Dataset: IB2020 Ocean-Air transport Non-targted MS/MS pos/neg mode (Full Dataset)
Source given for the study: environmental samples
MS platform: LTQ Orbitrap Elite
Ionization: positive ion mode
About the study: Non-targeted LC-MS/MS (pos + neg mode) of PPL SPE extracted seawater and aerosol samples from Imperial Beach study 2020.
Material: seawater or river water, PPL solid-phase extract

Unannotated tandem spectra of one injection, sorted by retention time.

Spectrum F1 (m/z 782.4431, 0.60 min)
strong (>30%): 254.8230 256.8199 258.8169 314.7783 372.7367
medium (5-30%): 80.9473 196.8644 198.8615 316.7753 374.7331

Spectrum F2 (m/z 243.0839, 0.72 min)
strong (>30%): 243.0830
weak (<5%): 60.9263 80.9474 185.0957 197.1323 201.0895 201.1240 215.1063 215.1423 225.1277

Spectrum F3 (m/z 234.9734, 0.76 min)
strong (>30%): 151.0384 155.0159 234.9709
medium (5-30%): 111.0530 115.0358 173.0264 188.9598 189.0900 189.1278 217.1204

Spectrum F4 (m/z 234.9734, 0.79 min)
strong (>30%): 151.0385 155.0160 234.9710
medium (5-30%): 111.0531 113.9634 131.9739 173.0270 179.1067 188.9597 217.1212

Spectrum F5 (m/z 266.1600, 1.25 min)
strong (>30%): 248.0905
medium (5-30%): 204.0655 204.1013 206.1172 220.0969 230.0794 248.0529 248.1280 248.1638
weak (<5%): 90.0097

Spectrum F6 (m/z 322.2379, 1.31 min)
strong (>30%): 175.1181 194.1165 276.0852 276.1261 294.0958 304.0795 304.1219 304.1574 305.1117 305.1567

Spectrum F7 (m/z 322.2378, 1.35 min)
strong (>30%): 166.0841 194.1164 276.0866 276.1304 277.1157 278.0591 294.0942 304.0799 304.1222 305.1103

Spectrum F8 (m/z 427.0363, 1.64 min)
strong (>30%): 269.1125 427.0347
medium (5-30%): 271.1281 285.1079 299.1229 300.1308
weak (<5%): 241.1171 244.0800 257.0747 283.1283

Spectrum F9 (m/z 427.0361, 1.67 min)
strong (>30%): 269.1126 271.1281 427.0349
medium (5-30%): 285.1067 299.1232 300.1305
weak (<5%): 213.0859 241.1172 244.0811 283.1286

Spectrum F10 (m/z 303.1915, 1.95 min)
strong (>30%): 70.0647 183.1486 206.1380 303.1955
medium (5-30%): 86.0960 188.1272 211.1073 211.1436 216.1226 285.1803

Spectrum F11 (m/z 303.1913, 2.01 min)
strong (>30%): 70.0648 183.1487 206.1383 303.1948
medium (5-30%): 86.0960 188.1277 211.1072 211.1434 216.1225 285.1800

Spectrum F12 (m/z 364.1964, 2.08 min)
strong (>30%): 266.1742
medium (5-30%): 318.1002 318.1402 346.0926 346.1332 347.1254
weak (<5%): 300.0899 300.1263 346.1744 347.1618

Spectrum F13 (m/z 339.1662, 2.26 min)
strong (>30%): 226.0816 277.1654 321.1057 321.1459
medium (5-30%): 267.1811 293.1104 295.1754 303.0951 303.1313 307.1277

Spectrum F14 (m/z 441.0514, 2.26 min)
strong (>30%): 283.1281 285.1436 441.0504
medium (5-30%): 299.1230 313.1386
weak (<5%): 226.0713 258.0963 271.0912 297.1443 314.1461

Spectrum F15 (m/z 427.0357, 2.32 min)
strong (>30%): 269.1125 427.0348
medium (5-30%): 244.0806 271.1282 285.1073 299.1228 300.1305
weak (<5%): 241.1177 253.1177 257.0767

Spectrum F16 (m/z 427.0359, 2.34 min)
strong (>30%): 269.1123 427.0345
medium (5-30%): 271.1279 285.1070 299.1225 300.1305
weak (<5%): 212.0551 241.1174 244.0812 257.0758

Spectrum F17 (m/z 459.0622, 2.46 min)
strong (>30%): 198.9608 201.0863 260.0995 261.1072
medium (5-30%): 72.0565 229.0811 231.0966 331.1492 427.0345
weak (<5%): 275.1229

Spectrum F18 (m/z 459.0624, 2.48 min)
strong (>30%): 198.9611 201.0866 260.0999 261.1076
medium (5-30%): 72.0566 229.0815 231.0971 331.1497 427.0348 459.0589

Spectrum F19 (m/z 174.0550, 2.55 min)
strong (>30%): 146.0596 174.0552

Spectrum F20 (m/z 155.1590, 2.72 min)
strong (>30%): 121.0976 155.1586
medium (5-30%): 91.0538 92.0600
weak (<5%): 93.0662

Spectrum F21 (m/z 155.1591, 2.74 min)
strong (>30%): 121.0977 155.1587
medium (5-30%): 91.0538 92.0601
weak (<5%): 93.0663

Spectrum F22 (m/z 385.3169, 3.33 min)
strong (>30%): 100.0299 119.8852 135.0370 146.0968 324.6597 339.1275 340.2588 362.2286 367.0904 377.8881

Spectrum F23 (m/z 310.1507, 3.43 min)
strong (>30%): 310.1513
medium (5-30%): 246.1109 264.1226 292.1169 292.1530
weak (<5%): 232.0955 250.1045 274.1070 282.1323 292.0813

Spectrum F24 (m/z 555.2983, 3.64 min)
strong (>30%): 555.3010
medium (5-30%): 184.0726 537.1646
weak (<5%): 69.9079 134.8796 138.1766 185.0760 300.1666 353.1010 386.0327

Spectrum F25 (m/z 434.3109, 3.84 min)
strong (>30%): 434.3088
medium (5-30%): 416.2990
weak (<5%): 184.0735 284.1641 300.2165 318.2285 370.1318 388.1393 416.1363 416.1764

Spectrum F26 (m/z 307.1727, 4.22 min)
strong (>30%): 185.1360 307.1725
medium (5-30%): 186.1393
weak (<5%): 85.0835 105.0331 153.1098 275.1466

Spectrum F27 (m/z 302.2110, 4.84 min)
strong (>30%): 302.2103
weak (<5%): 228.1035 242.0806 256.0977 256.1363 270.1128 274.1064 274.1449 284.0926 284.1284

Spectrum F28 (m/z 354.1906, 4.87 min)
strong (>30%): 294.1688 354.1929
medium (5-30%): 88.0387 95.0850 140.0700 203.1061 234.1477 262.1428 322.1655 336.1443

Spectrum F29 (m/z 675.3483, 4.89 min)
strong (>30%): 675.3464
medium (5-30%): 176.1064 601.3461 602.3485
weak (<5%): 177.1105 184.0729 206.1169 234.1121

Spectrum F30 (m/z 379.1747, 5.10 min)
strong (>30%): 379.1777
medium (5-30%): 297.1490 301.1436 315.1591 319.1551 333.1705 343.1542 361.1241 361.1639
weak (<5%): 269.1525

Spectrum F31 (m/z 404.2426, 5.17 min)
strong (>30%): 344.2206 404.2375
medium (5-30%): 284.2211 358.1663 386.1566 386.2032
weak (<5%): 232.1335 340.1570 344.1509 368.1526

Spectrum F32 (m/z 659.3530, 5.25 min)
strong (>30%): 659.3517
medium (5-30%): 176.1064 585.3511 586.3549
weak (<5%): 169.2094 177.1127 184.0729 206.1168 234.1123 252.1229

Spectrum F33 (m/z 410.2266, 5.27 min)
strong (>30%): 410.2278
weak (<5%): 154.0855 310.1731 372.2518 373.2558 392.2108

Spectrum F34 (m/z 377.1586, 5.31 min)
strong (>30%): 377.1549
medium (5-30%): 154.9479 271.1322 285.1468 313.1420 317.1378 331.1525 341.1360 359.1467 359.1836

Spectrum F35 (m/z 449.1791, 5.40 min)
strong (>30%): 449.1761
medium (5-30%): 371.1503 385.1627 387.1779 403.1760 405.1921 431.1613 431.2070
weak (<5%): 143.1179 389.1567

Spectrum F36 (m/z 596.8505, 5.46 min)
strong (>30%): 127.0383 145.0486
medium (5-30%): 79.0210 100.0510 178.0653 184.0733 210.0560 225.1417 332.9183 471.2667

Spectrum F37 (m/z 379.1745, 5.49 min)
strong (>30%): 379.1713
medium (5-30%): 255.1367 297.1466 301.1418 315.1573 319.1526 333.1678 343.1519 361.1255 361.1626

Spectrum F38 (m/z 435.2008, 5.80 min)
strong (>30%): 435.2060
medium (5-30%): 329.1724 343.1510 353.1752 371.1822 373.1635 391.1694 399.1787 417.1490 417.1918

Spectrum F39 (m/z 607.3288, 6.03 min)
strong (>30%): 607.3323
weak (<5%): 95.0483 123.0796 151.0743 227.1057 309.1473 430.1042

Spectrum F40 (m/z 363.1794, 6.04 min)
strong (>30%): 285.1473 299.1634 303.1588 317.1740 327.1586 345.1689
medium (5-30%): 257.1521 271.1328 271.1670 345.1321

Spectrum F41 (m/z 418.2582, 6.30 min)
strong (>30%): 135.0798 209.1163 376.2104 418.2600
medium (5-30%): 74.0595 161.0956 173.0956 208.1322 251.1632 400.2157

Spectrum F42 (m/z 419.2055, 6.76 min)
strong (>30%): 419.2079
medium (5-30%): 341.1734 355.1880 359.1482 359.1873 373.2018 375.1756 387.1370 401.1483 401.1948

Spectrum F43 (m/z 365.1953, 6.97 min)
strong (>30%): 365.1906
medium (5-30%): 203.1054 273.1458 287.1625 301.1776 305.1360 305.1729 329.1725 333.1298 347.1847

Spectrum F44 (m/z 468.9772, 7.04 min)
strong (>30%): 468.9767
medium (5-30%): 169.0128 174.0672 175.0749
weak (<5%): 186.0156 300.9710 324.0617 326.9508 342.0729

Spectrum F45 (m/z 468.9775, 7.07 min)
strong (>30%): 468.9766
medium (5-30%): 169.0127 174.0671 175.0749
weak (<5%): 176.0787 186.0154 300.9709 324.0616 326.9500 342.0727

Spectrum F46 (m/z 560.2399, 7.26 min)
strong (>30%): 560.2380
medium (5-30%): 456.2280 472.2233 524.2618
weak (<5%): 294.2181 394.2353 420.2534 430.2135 436.2459 500.2188

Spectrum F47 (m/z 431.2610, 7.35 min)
strong (>30%): 431.2570
weak (<5%): 241.1209 269.1525 353.1740 367.1884 371.1824 387.2116 399.1766 413.1921 413.2316

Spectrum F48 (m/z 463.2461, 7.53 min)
strong (>30%): 109.0642 119.0850 133.1001 135.0794 159.1162 187.1110 205.1219 217.1179 427.2063 431.1637

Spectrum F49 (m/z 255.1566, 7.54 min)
strong (>30%): 255.1556
weak (<5%): 195.1008 195.1167 209.1322 213.0906 213.1256 227.1044 227.1427 237.1279 237.1652

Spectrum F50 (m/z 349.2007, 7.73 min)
strong (>30%): 349.1974
medium (5-30%): 285.1840 303.1953 313.1779 331.1898
weak (<5%): 203.1056 221.1165 257.1532 289.1416 289.1793

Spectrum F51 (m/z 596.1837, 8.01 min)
strong (>30%): 309.2415
medium (5-30%): 62.0596 155.0100 217.1944 235.2048 271.2260 278.2470 327.2520
weak (<5%): 216.0622 296.2585

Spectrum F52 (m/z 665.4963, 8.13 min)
strong (>30%): 537.3605 665.4938
medium (5-30%): 53.9548 127.1181 184.0730 233.1182 394.8727 519.3479 586.1930
weak (<5%): 395.7312

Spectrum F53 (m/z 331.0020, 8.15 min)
strong (>30%): 98.9837
medium (5-30%): 116.9942 174.9917 176.9887
weak (<5%): 100.9879 140.0104 159.0410 271.1686 285.1842 313.1787

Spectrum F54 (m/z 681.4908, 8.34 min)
strong (>30%): 681.4884
medium (5-30%): 553.2869
weak (<5%): 107.0843 109.0999 139.0143 183.1940 184.0715 231.0951 383.8112 399.1757

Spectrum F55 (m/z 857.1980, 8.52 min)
strong (>30%): 693.3069
medium (5-30%): 347.0945 531.2538 533.2688 695.3221
weak (<5%): 184.0734 363.0867 421.1301 519.1666 559.2008

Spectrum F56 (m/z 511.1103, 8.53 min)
strong (>30%): 95.0848 107.0848 119.0844 133.1000 135.1155 159.1164 171.1156 189.1264 213.1621 377.0483

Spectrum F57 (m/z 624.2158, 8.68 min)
strong (>30%): 184.0726 337.2725
medium (5-30%): 104.1072 212.0423 245.2271 263.2375 333.3971 355.2843 383.7498 399.4566

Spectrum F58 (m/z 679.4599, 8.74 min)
strong (>30%): 679.4609
medium (5-30%): 184.0727
weak (<5%): 59.9518 104.1065 105.1096 185.0766 252.9572 441.2093 656.0810 673.6931

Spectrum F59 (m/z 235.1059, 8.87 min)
strong (>30%): 151.0386 235.1056
medium (5-30%): 111.0532
weak (<5%): 152.0419

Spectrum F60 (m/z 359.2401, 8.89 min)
strong (>30%): 359.2415
weak (<5%): 257.1533 281.1533 299.1636 299.2003 313.1799 313.2148 327.1591 341.1784 341.2050

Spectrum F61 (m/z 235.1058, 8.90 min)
strong (>30%): 151.0386 235.1055
medium (5-30%): 111.0532
weak (<5%): 152.0419

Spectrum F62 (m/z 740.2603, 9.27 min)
strong (>30%): 574.3715 575.3748 576.3826
medium (5-30%): 132.1014 400.2315 440.2623 577.3882 578.3923 612.3475
weak (<5%): 480.2936

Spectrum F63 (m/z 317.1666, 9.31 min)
strong (>30%): 154.1080 172.0808 317.1675
medium (5-30%): 170.0852
weak (<5%): 116.9567 153.1018 155.1116 156.1141 171.0888 186.1646

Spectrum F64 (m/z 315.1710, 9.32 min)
strong (>30%): 154.1080 170.0852 315.1700
weak (<5%): 114.9609 153.1018 171.0889 181.0862 186.1644 251.0575 283.1136

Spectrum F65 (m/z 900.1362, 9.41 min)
strong (>30%): 572.3559 573.3598 574.3713
medium (5-30%): 132.1013 320.1690 400.2314 575.3749 576.3876 608.3329 736.2451

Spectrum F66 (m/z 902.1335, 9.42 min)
strong (>30%): 572.3559 574.3703
medium (5-30%): 132.1014 184.0725 190.1070 400.2310 494.3097 576.3823 610.3358 738.2479

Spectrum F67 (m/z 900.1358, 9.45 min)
strong (>30%): 572.3568 574.3721
medium (5-30%): 132.1016 190.1070 320.1696 573.3608 575.3762 576.3877 608.3341 736.2458

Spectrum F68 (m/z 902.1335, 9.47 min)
strong (>30%): 572.3560 574.3706
medium (5-30%): 132.1016 184.0724 190.1064 400.2318 494.3104 576.3823 610.3365 738.2504

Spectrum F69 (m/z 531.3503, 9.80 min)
strong (>30%): 531.3491
weak (<5%): 513.2798

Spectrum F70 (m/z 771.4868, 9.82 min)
strong (>30%): 771.4839
medium (5-30%): 184.0728
weak (<5%): 104.1066 132.1016 466.0006 507.2782

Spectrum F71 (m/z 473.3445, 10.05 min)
strong (>30%): 473.3425
medium (5-30%): 473.2834

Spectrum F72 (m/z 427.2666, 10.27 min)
strong (>30%): 427.2610
medium (5-30%): 95.0850 109.1013 115.0391 129.0550 269.1903 282.2797 367.2258 409.2710 409.3114

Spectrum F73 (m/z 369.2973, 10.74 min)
strong (>30%): 369.2962
medium (5-30%): 368.4238 369.1158 369.4265
weak (<5%): 368.1100 368.3919 369.2247

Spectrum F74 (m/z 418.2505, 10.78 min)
strong (>30%): 306.1239 362.1864
medium (5-30%): 250.0615

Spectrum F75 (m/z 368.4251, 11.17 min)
strong (>30%): 368.4241
medium (5-30%): 368.1090
weak (<5%): 367.1000

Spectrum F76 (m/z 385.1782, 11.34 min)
strong (>30%): 385.1785
medium (5-30%): 385.1417 385.2909
weak (<5%): 383.9989 384.1340 384.3225 384.4163

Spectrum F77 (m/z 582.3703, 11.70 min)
strong (>30%): 467.2326 537.3112
medium (5-30%): 397.1552
weak (<5%): 255.2295 282.2793 283.2587 326.2694 327.0780 327.8279 469.0730

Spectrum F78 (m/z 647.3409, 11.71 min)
strong (>30%): 647.3389
weak (<5%): 407.2508 421.2668 527.3895 560.4266

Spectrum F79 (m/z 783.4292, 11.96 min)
strong (>30%): 555.2181 783.4252
medium (5-30%): 270.9845 273.1786 556.2217
weak (<5%): 230.9924 288.9951 307.2222 329.0259 453.2786

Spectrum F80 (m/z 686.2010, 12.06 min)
strong (>30%): 91.0568 167.0547 239.0939 359.0268 360.0272 361.0248
medium (5-30%): 225.0422 241.0905 355.0683 357.0668

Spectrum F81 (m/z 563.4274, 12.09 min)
strong (>30%): 563.4258
medium (5-30%): 311.1449
weak (<5%): 312.1493

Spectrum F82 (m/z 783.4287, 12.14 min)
strong (>30%): 555.2186 783.4263
medium (5-30%): 270.9849 273.1792 329.0267 556.2217 557.2197
weak (<5%): 230.9928 288.9948 453.2797

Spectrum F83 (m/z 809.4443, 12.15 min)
strong (>30%): 555.2183 581.2339 809.4410
medium (5-30%): 270.9846 273.1789 299.1942 329.0265 556.2224 582.2350
weak (<5%): 288.9944

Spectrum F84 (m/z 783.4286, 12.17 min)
strong (>30%): 555.2181 783.4254
medium (5-30%): 270.9846 273.1788 556.2212 557.2186
weak (<5%): 230.9928 288.9951 329.0263 453.2806

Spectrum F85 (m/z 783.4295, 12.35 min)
strong (>30%): 555.2184 783.4261
medium (5-30%): 270.9847 273.1790 556.2217
weak (<5%): 230.9919 288.9957 307.2244 329.0264 453.2812

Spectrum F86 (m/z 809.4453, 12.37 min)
strong (>30%): 555.2188 581.2349 809.4415
medium (5-30%): 270.9847 273.1795 299.1960 329.0261
weak (<5%): 556.2167 582.2349 583.4323

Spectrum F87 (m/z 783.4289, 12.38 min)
strong (>30%): 555.2191 783.4268
medium (5-30%): 270.9853 273.1793 556.2225
weak (<5%): 230.9936 274.1828 288.9960 329.0267 453.2785

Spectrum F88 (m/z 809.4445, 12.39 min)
strong (>30%): 555.2180 581.2339 809.4409
medium (5-30%): 270.9844 273.1786 299.1945 329.0259
weak (<5%): 230.9922 288.9947 556.2180

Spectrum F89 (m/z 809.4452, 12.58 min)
strong (>30%): 555.2189 581.2342 809.4410
medium (5-30%): 270.9848 273.1787 299.1943 329.0279
weak (<5%): 464.2961 636.4345 716.9290

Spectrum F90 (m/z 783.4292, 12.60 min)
strong (>30%): 555.2183 783.4257
medium (5-30%): 270.9850 273.1792 556.2222
weak (<5%): 227.2000 230.9915 285.2418 288.9954 329.0268

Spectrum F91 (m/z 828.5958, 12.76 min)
strong (>30%): 828.5911
medium (5-30%): 400.3137 494.3061
weak (<5%): 91.0638 103.9475 133.1509 153.9820 336.3128 355.7561 755.3019

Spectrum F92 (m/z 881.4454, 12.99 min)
strong (>30%): 603.2183 605.2339 881.4419
medium (5-30%): 270.9849 321.1785 323.1937 329.0269 604.2214 606.2382
weak (<5%): 288.9957

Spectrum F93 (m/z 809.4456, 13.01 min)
strong (>30%): 555.2176 581.2338 809.4412
medium (5-30%): 270.9844 273.1795 299.1935 329.0254
weak (<5%): 234.8527 288.9932 440.8531

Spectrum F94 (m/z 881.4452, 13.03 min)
strong (>30%): 270.9848 603.2183 605.2341 881.4413
medium (5-30%): 321.1785 323.1945 329.0266 604.2210 606.2380
weak (<5%): 288.9948

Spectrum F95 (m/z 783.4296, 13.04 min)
strong (>30%): 555.2184 783.4261
medium (5-30%): 270.9848 273.1785 329.0258
weak (<5%): 285.2421 286.2448 288.9962 453.2788 522.4562

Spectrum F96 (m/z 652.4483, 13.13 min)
strong (>30%): 467.2334 537.3108
medium (5-30%): 297.2781 311.2933 397.1528 607.3938
weak (<5%): 67.9695 129.0573 477.4798 582.7679

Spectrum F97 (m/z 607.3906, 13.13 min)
strong (>30%): 397.1548 467.2325 537.3098 607.3961
medium (5-30%): 379.1899 495.2620
weak (<5%): 164.9210 327.0758 343.7222 474.5628

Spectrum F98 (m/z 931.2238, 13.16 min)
strong (>30%): 931.2195
weak (<5%): 210.9795 211.9363 218.1027 249.7647 311.2956 424.4383 610.1777 680.6112 804.4446

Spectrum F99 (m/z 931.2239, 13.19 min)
strong (>30%): 931.2211
weak (<5%): 75.9961 118.8657 173.0199 214.0822 283.7499 309.2774 584.8296 620.3446 692.5594

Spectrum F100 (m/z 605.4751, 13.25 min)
strong (>30%): 605.4831
medium (5-30%): 325.1612
weak (<5%): 195.8856 298.2746 299.2781 326.3058 327.3082 329.0270 472.3789 475.3394

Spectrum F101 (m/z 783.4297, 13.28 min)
strong (>30%): 555.2186 783.4282
medium (5-30%): 270.9851 273.1782 557.4093
weak (<5%): 285.2412 329.0266 332.2215 394.6605 479.4229

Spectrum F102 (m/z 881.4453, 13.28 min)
strong (>30%): 270.9857 603.2184 605.2343 881.4436
medium (5-30%): 288.9968 321.1783 323.1940 324.2839 329.0257 380.9084

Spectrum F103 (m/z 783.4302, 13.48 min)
strong (>30%): 555.2183 557.4152 783.4255
medium (5-30%): 270.9854 273.1791 325.2334 347.2188
weak (<5%): 285.2428 307.2249 329.0252

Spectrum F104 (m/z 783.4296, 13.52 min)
strong (>30%): 555.2191 783.4249
medium (5-30%): 270.9855 273.1805 325.2351 347.2178 557.4137
weak (<5%): 285.2430 329.0256 732.6078

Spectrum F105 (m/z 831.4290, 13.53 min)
strong (>30%): 555.2185 603.2183 831.4258
medium (5-30%): 270.9842 273.1784 321.1779 329.0254
weak (<5%): 288.9947 556.2139 557.2147

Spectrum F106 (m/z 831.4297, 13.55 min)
strong (>30%): 555.2184 603.2184 831.4264
medium (5-30%): 270.9847 273.1790 321.1789 329.0260 556.2217 604.2221
weak (<5%): 230.9924

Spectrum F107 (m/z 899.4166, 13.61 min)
strong (>30%): 555.2181 603.2188 831.4272
medium (5-30%): 123.9936 270.9846 345.0219 368.3612
weak (<5%): 321.1796 616.5505 709.1119

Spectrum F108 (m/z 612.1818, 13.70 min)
strong (>30%): 91.0568 239.0942 299.0606 301.0582 355.0686 356.0690 357.0666
medium (5-30%): 167.0548 241.0912 285.0087

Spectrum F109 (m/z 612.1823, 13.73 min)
strong (>30%): 91.0570 239.0945 299.0610 355.0690 356.0696 357.0670
medium (5-30%): 167.0550 241.0915 285.0088 301.0586

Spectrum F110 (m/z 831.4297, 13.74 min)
strong (>30%): 555.2193 603.2190 831.4267
medium (5-30%): 270.9853 273.1796 321.1793 329.0263 556.2217 604.2234
weak (<5%): 288.9960

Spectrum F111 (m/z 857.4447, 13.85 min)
strong (>30%): 555.2181 857.4407
medium (5-30%): 270.9842 329.0281 347.1945 629.2318
weak (<5%): 273.1797 288.9950 581.2304 636.4129

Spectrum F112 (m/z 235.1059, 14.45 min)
strong (>30%): 151.0385 235.1065
medium (5-30%): 111.0530
weak (<5%): 113.9633 131.9738 189.1279 193.1215 211.9273 217.0857 217.1225

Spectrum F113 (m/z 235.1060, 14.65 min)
strong (>30%): 151.0384 235.1060
medium (5-30%): 111.0531
weak (<5%): 175.0748 175.1118 189.0912 189.1271 193.0856 217.1220 217.1581

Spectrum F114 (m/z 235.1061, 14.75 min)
strong (>30%): 151.0384 235.1047
medium (5-30%): 111.0530
weak (<5%): 161.0946 175.0743 175.1114 189.0895 189.1261 217.0849 217.1214

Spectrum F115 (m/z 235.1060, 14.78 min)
strong (>30%): 151.0385 235.1054
medium (5-30%): 111.0531
weak (<5%): 151.0752 175.0747 175.1111 179.1059 189.1275 217.0860 217.1220

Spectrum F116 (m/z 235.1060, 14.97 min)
strong (>30%): 151.0385 235.1050
medium (5-30%): 111.0531
weak (<5%): 175.0750 175.1108 179.1062 189.1266 207.1361 217.0850 217.1203

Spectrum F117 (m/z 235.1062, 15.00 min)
strong (>30%): 151.0383 235.1044
medium (5-30%): 111.0530
weak (<5%): 163.0736 175.0741 175.1104 179.1046 189.1263 217.0852 217.1212
